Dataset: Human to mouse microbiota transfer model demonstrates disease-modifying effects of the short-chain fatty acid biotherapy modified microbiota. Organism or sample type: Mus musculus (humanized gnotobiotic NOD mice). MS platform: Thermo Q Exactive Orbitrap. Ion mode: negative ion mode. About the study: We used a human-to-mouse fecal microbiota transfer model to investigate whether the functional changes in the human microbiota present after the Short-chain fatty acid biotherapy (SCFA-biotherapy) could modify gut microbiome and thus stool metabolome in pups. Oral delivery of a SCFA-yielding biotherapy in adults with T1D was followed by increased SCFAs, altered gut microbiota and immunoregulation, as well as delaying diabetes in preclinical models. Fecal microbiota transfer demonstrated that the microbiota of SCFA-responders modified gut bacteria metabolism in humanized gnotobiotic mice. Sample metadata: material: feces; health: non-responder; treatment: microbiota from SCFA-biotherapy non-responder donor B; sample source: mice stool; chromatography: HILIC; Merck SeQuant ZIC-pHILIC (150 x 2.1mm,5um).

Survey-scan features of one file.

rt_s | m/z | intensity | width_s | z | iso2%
925 | 307.1512 | 3.1e5 | 15 | - | -
925 | 281.0332 | 2.5e5 | 22 | - | -
925 | 279.0174 | 2.4e5 | 21 | - | -
926 | 243.0508 | 1.7e6 | 19 | - | -
926 | 293.0994 | 5.9e5 | 15 | - | -
926 | 166.0144 | 5.7e5 | 17 | - | -
926 | 126.0030 | 4.4e5 | 15 | - | -
926 | 331.1621 | 3.6e5 | 20 | - | -
926 | 232.0824 | 3.5e5 | 17 | - | -
926 | 146.0820 | 3.1e5 | 13 | - | -
927 | 317.1097 | 1.1e6 | 19 | - | -
927 | 301.0785 | 5.0e5 | 54 | - | -
927 | 347.1208 | 3.4e5 | 36 | - | -
927 | 492.2684 | 2.8e5 | 60 | - | -
928 | 244.0456 | 5.9e5 | 18 | - | -
928 | 337.0941 | 5.3e5 | 25 | - | -
928 | 432.1991 | 3.5e5 | 17 | - | -
928 | 486.0901 | 2.8e5 | 17 | - | -
928 | 319.0966 | 2.7e5 | 14 | - | -
928 | 273.1575 | 2.6e5 | 12 | - | -
928 | 445.1919 | 2.5e5 | 49 | - | -
929 | 206.9967 | 7.1e5 | 25 | - | -
929 | 202.0355 | 6.0e5 | 17 | - | -
929 | 356.0983 | 5.3e5 | 18 | - | -
929 | 274.1516 | 3.7e5 | 15 | - | -
930 | 351.0385 | 2.7e5 | 18 | - | -
931 | 274.1044 | 1.8e6 | 25 | - | -
931 | 365.1557 | 3.1e5 | 22 | - | -
931 | 225.0989 | 2.4e5 | 15 | - | -
931 | 236.0306 | 2.4e5 | 14 | - | -
931 | 260.0886 | 2.3e6 | 16 | 1 | -
931 | 258.0382 | 8.1e5 | 15 | - | -
931 | 242.0779 | 5.9e5 | 16 | - | -
931 | 182.0456 | 4.6e5 | 20 | - | -
931 | 274.0556 | 4.1e5 | 19 | - | -
931 | 293.0451 | 3.5e5 | 14 | - | -
931 | 371.1198 | 2.4e5 | 19 | - | -
932 | 300.0842 | 1.3e6 | 25 | - | -
932 | 357.1043 | 1.0e6 | 36 | - | -
932 | 246.1454 | 4.7e5 | 14 | - | -
932 | 434.2135 | 3.6e5 | 21 | - | -
932 | 330.1423 | 3.4e5 | 8 | - | -
932 | 208.0283 | 3.3e5 | 16 | - | -
933 | 165.0555 | 1.7e6 | 19 | 1 | -
933 | 252.0544 | 1.0e6 | 21 | - | -
933 | 491.2659 | 6.9e5 | 71 | - | -
933 | 281.1254 | 6.6e5 | 14 | - | -
933 | 183.0660 | 3.8e5 | 17 | - | -
933 | 187.0246 | 3.0e5 | 32 | - | -
934 | 402.1035 | 1.5e6 | 18 | 1 | 10
934 | 90.9712 | 1.5e6 | 12 | - | -
934 | 99.0086 | 9.2e5 | 10 | - | -
934 | 272.0771 | 5.7e5 | 29 | - | -
934 | 433.1554 | 3.8e5 | 18 | - | -
934 | 103.0399 | 2.8e5 | 28 | - | -
934 | 399.0456 | 2.5e5 | 15 | - | -
935 | 117.0042 | 9.5e5 | 14 | - | -
935 | 236.0773 | 7.2e5 | 24 | - | -
935 | 306.0825 | 3.4e5 | 12 | - | -
935 | 275.1246 | 3.2e5 | 13 | - | -
935 | 149.0338 | 3.2e5 | 16 | - | -
935 | 393.1022 | 2.8e5 | 33 | - | -
936 | 279.1072 | 5.8e5 | 14 | - | -
936 | 189.0515 | 4.2e5 | 18 | - | -
936 | 450.1997 | 2.9e5 | 19 | - | -
936 | 159.0536 | 2.5e5 | 13 | - | -
937 | 182.0127 | 1.6e6 | 15 | - | -
937 | 366.0495 | 1.1e6 | 26 | - | -
937 | 117.0078 | 6.3e5 | 12 | - | -
938 | 210.0076 | 2.3e5 | 13 | - | -
939 | 195.0408 | 1.2e6 | 14 | - | -
939 | 361.1244 | 3.6e5 | 10 | - | -
939 | 415.1720 | 2.7e5 | 23 | - | -
940 | 285.1203 | 9.3e5 | 22 | - | -
940 | 273.1450 | 7.1e5 | 16 | - | -
940 | 470.1491 | 3.3e5 | 33 | - | -
940 | 473.1501 | 2.8e5 | 33 | - | -
940 | 239.1146 | 2.4e5 | 11 | - | -
940 | 416.2138 | 2.4e5 | 15 | - | -
941 | 317.1468 | 8.2e5 | 13 | - | -
941 | 139.0011 | 7.0e5 | 19 | - | -
941 | 207.0157 | 6.4e5 | 13 | - | -
941 | 171.0410 | 5.4e5 | 15 | - | -
941 | 245.0330 | 4.8e5 | 15 | - | -
941 | 239.0770 | 2.6e5 | 17 | - | -
941 | 373.0922 | 2.4e5 | 15 | - | -
941 | 117.0278 | 1.2e6 | 19 | - | -
941 | 203.0671 | 1.1e6 | 16 | - | -
941 | 117.0122 | 1.0e6 | 12 | - | -
941 | 432.1735 | 8.0e5 | 51 | - | -
941 | 448.1127 | 3.2e5 | 16 | - | -
942 | 167.0347 | 1.7e6 | 16 | - | -
942 | 117.0063 | 1.4e6 | 5 | - | -
942 | 117.0260 | 1.3e6 | 18 | - | -
942 | 117.0347 | 1.3e6 | 6 | - | -
942 | 99.0086 | 1.3e6 | 12 | - | -
942 | 154.9751 | 6.3e5 | 16 | - | -
942 | 364.0727 | 4.2e5 | 13 | - | -
942 | 295.0668 | 3.2e5 | 18 | - | -
942 | 172.9768 | 3.2e5 | 11 | - | -
